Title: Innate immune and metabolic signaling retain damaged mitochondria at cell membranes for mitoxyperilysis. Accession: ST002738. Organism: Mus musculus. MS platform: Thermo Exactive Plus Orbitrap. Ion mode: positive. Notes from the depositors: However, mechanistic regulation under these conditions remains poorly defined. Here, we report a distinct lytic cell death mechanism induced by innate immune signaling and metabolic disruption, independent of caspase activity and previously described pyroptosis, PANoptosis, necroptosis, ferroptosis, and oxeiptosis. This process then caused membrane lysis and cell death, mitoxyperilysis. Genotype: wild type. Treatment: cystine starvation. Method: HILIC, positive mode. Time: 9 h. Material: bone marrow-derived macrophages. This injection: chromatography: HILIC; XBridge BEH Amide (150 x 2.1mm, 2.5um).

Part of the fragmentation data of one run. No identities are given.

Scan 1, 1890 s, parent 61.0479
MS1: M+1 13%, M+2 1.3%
61.0417:17 61.0480:100

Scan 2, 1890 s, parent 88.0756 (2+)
60.0446:3 70.0652:31 71.0491:2 71.0686:1 72.9981:4 88.0757:100

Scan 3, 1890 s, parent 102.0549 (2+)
55.0546:2 56.0498:100 57.0702:14 58.0654:4 58.0735:14 60.0446:17 60.0810:15 74.0600:7 74.0965:4 84.0444:30 84.0808:4 85.0284:2 102.0549:22

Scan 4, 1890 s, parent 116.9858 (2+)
56.9651:41 57.9350:3 59.0607:4 72.0444:6 98.9753:100 116.9859:77 134.9965:42

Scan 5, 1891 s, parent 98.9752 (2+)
56.9651:100 98.9753:68 116.9859:37

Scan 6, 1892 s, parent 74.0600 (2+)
56.0498:11 57.0338:28 74.0600:100 91.6228:3

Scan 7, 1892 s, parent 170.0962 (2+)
59.0606:1 68.0495:1 70.0652:2 91.6230:1 92.0494:7 93.0573:8 111.0917:13 112.0755:1 145.9666:1 163.9772:1 170.0964:100

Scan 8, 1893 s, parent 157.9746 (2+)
56.9651:6 98.9753:100 116.9719:26 116.9859:72 131.9954:2 134.9587:3 134.9964:30 152.9692:9 153.0070:3

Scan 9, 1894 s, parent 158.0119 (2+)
56.9650:6 57.9351:2 98.9753:100 116.9719:28 116.9858:80 131.9953:3 134.9585:3 134.9964:40 152.9691:11 153.0070:5

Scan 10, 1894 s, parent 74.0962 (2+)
56.0498:4 57.0338:7 74.0964:100

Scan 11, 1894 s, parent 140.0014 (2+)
56.9651:13 98.9753:100 116.9859:82 134.9964:39 153.0071:4

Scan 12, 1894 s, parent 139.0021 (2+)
55.0181:9 55.0545:10 57.0337:4 67.0543:4 68.9972:100 69.0335:4 69.0700:15 79.0542:12 81.0699:19 83.0490:10 83.0854:8 93.0699:31 95.0492:4 95.0856:21 97.0283:3 97.0648:39 111.0077:78 111.0804:16 116.9719:2 121.0647:9 121.1012:18 139.0024:3

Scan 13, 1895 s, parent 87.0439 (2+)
59.0494:14 59.0607:7 69.0336:4 70.0652:100 87.0441:68

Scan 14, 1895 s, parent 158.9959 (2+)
56.9651:11 72.0444:11 98.9753:100 99.9786:7 114.0550:4 115.1229:3 116.9859:87 117.0700:2 117.9753:2 117.9892:7 131.0856:5 131.1180:3 134.9965:42 135.9998:4 153.0070:5 153.9671:4

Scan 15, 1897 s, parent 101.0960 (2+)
53.0025:6 55.0545:30 56.0498:3 57.0702:100 59.0494:6 59.0606:12 60.0446:3 119.0189:18

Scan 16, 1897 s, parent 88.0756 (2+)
53.0389:1 56.0497:1 60.0446:3 70.0652:34 71.0492:2 71.0685:1 72.9981:4 76.5151:1 88.0757:100

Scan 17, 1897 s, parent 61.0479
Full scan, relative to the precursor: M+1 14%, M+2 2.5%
61.0417:18 61.0480:100

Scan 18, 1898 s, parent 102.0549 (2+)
56.0498:100 57.0702:13 58.0654:3 58.0735:18 60.0446:16 60.0810:14 74.0600:9 74.0964:3 84.0444:29 84.0808:5 85.0285:4 85.0648:2 102.0549:23

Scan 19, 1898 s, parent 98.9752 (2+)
56.9651:100 98.9753:69 116.9859:39

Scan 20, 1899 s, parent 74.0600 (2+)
56.0498:14 57.0338:27 74.0600:100 91.6212:2

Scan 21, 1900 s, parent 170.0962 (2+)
68.0495:1 70.0652:2 91.6234:1 92.0494:8 93.0573:8 110.0680:1 111.0916:13 145.9666:1 163.9770:1 170.0964:100

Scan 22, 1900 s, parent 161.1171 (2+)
87.0440:13 101.0083:20 105.0699:3 119.0189:100 119.0854:2 120.0195:4 133.0647:8 133.1012:3 137.0295:30 143.0354:7 179.0401:8 179.0572:3

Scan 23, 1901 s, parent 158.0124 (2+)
56.9650:5 57.9350:2 98.9753:100 116.9719:24 116.9858:61 131.9953:3 134.9585:3 134.9964:19 152.9691:9

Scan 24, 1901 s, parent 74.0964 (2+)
56.0498:4 57.0338:7 74.0964:100

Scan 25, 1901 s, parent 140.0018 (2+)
56.9651:14 98.9753:100 116.9859:77 134.9964:33 153.0070:4

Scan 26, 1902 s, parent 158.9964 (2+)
56.9650:11 72.0444:9 72.0807:3 98.9753:100 99.9786:6 114.0549:3 115.1230:2 116.9859:76 117.9891:6 131.0855:6 131.1178:3 134.9964:35 135.9997:3 153.0069:4 153.9670:4

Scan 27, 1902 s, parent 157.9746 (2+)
56.9650:6 98.9753:100 116.9719:28 116.9858:70 131.9953:3 134.9586:4 134.9964:30 152.9691:10 153.0069:3

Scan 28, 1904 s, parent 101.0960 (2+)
53.0025:6 55.0545:30 56.0497:3 57.0701:100 58.9611:2 59.0494:6 59.0606:12 60.0446:3 119.0189:19

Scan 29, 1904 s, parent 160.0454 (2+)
59.9304:5 77.9407:3 95.9513:4 98.9753:6 99.9788:3 100.9713:3 101.0083:7 116.9859:4 117.9890:3 118.0348:9 118.9673:61 119.0189:31 124.0242:5 133.9907:6 136.0454:5 136.9540:6 137.0295:9 142.0349:60 154.9646:24 160.0454:100 172.9753:4 178.0559:26

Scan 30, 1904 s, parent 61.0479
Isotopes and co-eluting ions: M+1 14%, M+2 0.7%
61.0416:18 61.0479:100

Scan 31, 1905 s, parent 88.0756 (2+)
56.0498:1 56.9650:1 60.0446:3 70.0652:34 71.0491:2 71.0685:1 72.9980:4 76.5152:1 88.0756:100

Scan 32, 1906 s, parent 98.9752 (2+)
56.9650:100 98.9753:65 116.9858:39

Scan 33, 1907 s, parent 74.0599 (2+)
56.0498:15 57.0338:26 74.0600:100

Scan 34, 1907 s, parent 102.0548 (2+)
55.0546:2 56.0498:100 57.0702:14 58.0654:3 58.0735:15 60.0446:15 60.0810:14 74.0600:7 74.0964:3 84.0444:30 84.0808:3 85.0285:3 85.0647:2 102.0549:22

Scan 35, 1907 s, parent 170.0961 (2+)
59.0606:1 68.0495:1 70.0652:2 92.0494:8 93.0573:8 111.0917:12 163.9769:1 170.0964:100

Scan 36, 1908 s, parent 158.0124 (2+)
56.9651:5 98.9753:100 116.9719:26 116.9859:62 131.9953:2 134.9586:3 134.9964:22 152.9692:9

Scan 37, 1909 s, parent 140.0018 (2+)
56.9651:12 98.9753:100 116.9859:80 134.9964:37 153.0070:4

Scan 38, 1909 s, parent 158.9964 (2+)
56.9651:10 72.0444:10 72.0808:2 98.9753:100 99.9787:7 114.0550:3 115.1227:2 116.9859:82 117.0697:2 117.9892:6 131.0855:4 131.1179:4 134.9964:40 135.9999:3 153.0070:4 153.9672:3

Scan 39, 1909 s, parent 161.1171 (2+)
57.0701:2 87.0440:13 101.0083:19 105.0697:4 119.0189:100 119.0856:3 120.0198:3 133.0648:9 133.1011:3 137.0295:26 143.0359:6 179.0400:7 179.0566:4

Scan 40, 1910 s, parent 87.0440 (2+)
59.0494:12 59.0606:5 69.0335:4 70.0652:100 87.0441:71

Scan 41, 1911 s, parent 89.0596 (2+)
52.8806:2 58.0290:5 63.5946:2 65.4852:2 66.3397:2 71.6166:2 72.0444:13 72.0808:6 72.9276:2 73.3157:2 73.7015:2 74.7729:2 76.5300:2 89.0597:100 91.6215:4 97.6208:3

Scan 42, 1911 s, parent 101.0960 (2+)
53.0026:5 55.0546:28 56.0498:2 57.0702:100 58.9611:2 59.0494:8 59.0606:13 60.0446:3 119.0190:19

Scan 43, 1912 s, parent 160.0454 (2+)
59.9305:5 77.9408:4 95.9512:6 98.9752:4 99.9787:5 100.9713:5 101.0083:6 116.9858:5 117.9891:3 118.0348:8 118.9674:74 119.0189:30 124.0246:5 133.9909:6 136.0455:6 136.9541:7 137.0295:9 142.0349:60 154.9647:29 160.0454:100 172.9754:5 178.0560:27

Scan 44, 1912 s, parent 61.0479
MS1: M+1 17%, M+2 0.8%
61.0417:17 61.0480:100

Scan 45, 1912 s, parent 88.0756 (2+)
53.0388:1 56.9650:1 60.0446:3 70.0652:33 71.0491:2 71.0685:1 72.9980:4 76.5151:1 85.5204:1 88.0757:100

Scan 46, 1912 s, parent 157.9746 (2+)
56.9650:6 98.9753:100 116.9719:26 116.9858:72 131.9953:2 134.9586:3 134.9964:35 152.9692:11 153.0070:3

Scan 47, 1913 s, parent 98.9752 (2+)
56.9651:100 98.9753:69 116.9859:40

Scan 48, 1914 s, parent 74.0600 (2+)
56.0498:13 57.0338:27 59.0368:2 74.0600:100 91.6210:2

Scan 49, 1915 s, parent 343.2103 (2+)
57.0701:13 74.0601:4 86.0600:6 98.0600:2 111.0076:5 139.0026:100 157.0131:88 176.0915:3 221.1242:3 246.1192:5 261.0306:2 263.1458:15

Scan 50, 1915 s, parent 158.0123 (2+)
56.9651:4 98.9753:100 116.9719:22 116.9858:59 134.9586:3 134.9964:19 152.9692:8

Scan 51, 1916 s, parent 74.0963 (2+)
56.0498:4 57.0338:6 74.0964:100

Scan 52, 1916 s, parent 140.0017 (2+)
56.9650:13 98.9753:100 116.9858:81 134.9964:40 153.0070:5

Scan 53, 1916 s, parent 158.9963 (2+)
56.9650:10 72.0444:9 72.0808:2 98.9753:100 99.9786:7 114.0549:6 116.9858:82 117.9752:2 117.9891:5 131.0854:6 131.1178:3 134.9964:38 135.9997:2 153.0069:3 153.9672:3

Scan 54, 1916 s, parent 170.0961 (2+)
59.0607:1 68.0495:1 70.0652:2 92.0494:9 93.0572:7 111.0916:14 145.9664:1 163.9770:1 170.0963:100

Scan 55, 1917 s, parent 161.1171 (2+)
57.0701:2 87.0440:13 101.0083:17 105.0698:3 119.0189:100 119.0854:3 120.0195:3 133.0647:9 133.1012:3 137.0295:32 143.0352:6 179.0402:7 179.0572:2

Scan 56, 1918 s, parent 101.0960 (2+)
53.0025:5 55.0545:27 57.0701:100 58.9610:2 59.0494:6 59.0606:12 60.0446:2 119.0189:20

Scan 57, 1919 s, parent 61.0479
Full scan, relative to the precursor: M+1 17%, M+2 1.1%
61.0416:16 61.0479:100

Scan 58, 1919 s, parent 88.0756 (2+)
53.0389:1 56.0497:1 60.0446:3 70.0652:32 71.0492:2 71.0685:1 72.9981:4 88.0757:100

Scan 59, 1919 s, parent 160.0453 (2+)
59.9305:5 77.9408:3 95.9513:4 98.9753:3 99.9786:4 100.9713:4 101.0083:6 116.9858:4 117.9892:3 118.0348:10 118.9673:63 119.0189:27 124.0243:4 133.9908:7 136.0455:7 136.9542:6 137.0295:7 142.0349:59 154.9646:25 160.0454:100 172.9754:4 178.0559:24

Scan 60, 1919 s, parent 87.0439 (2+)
58.0654:3 59.0494:12 59.0605:6 69.0336:6 70.0652:100 87.0440:66

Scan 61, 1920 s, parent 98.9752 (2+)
56.9650:100 98.9753:67 116.9858:39

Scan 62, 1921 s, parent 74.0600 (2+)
56.0498:13 57.0338:32 59.0369:2 74.0600:100 91.6223:3

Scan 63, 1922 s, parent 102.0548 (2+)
55.0546:2 56.0498:100 57.0702:12 58.0654:2 58.0735:17 60.0446:15 60.0810:11 74.0600:7 74.0965:3 84.0444:31 84.0807:5 85.0284:3 85.0648:2 102.0549:22
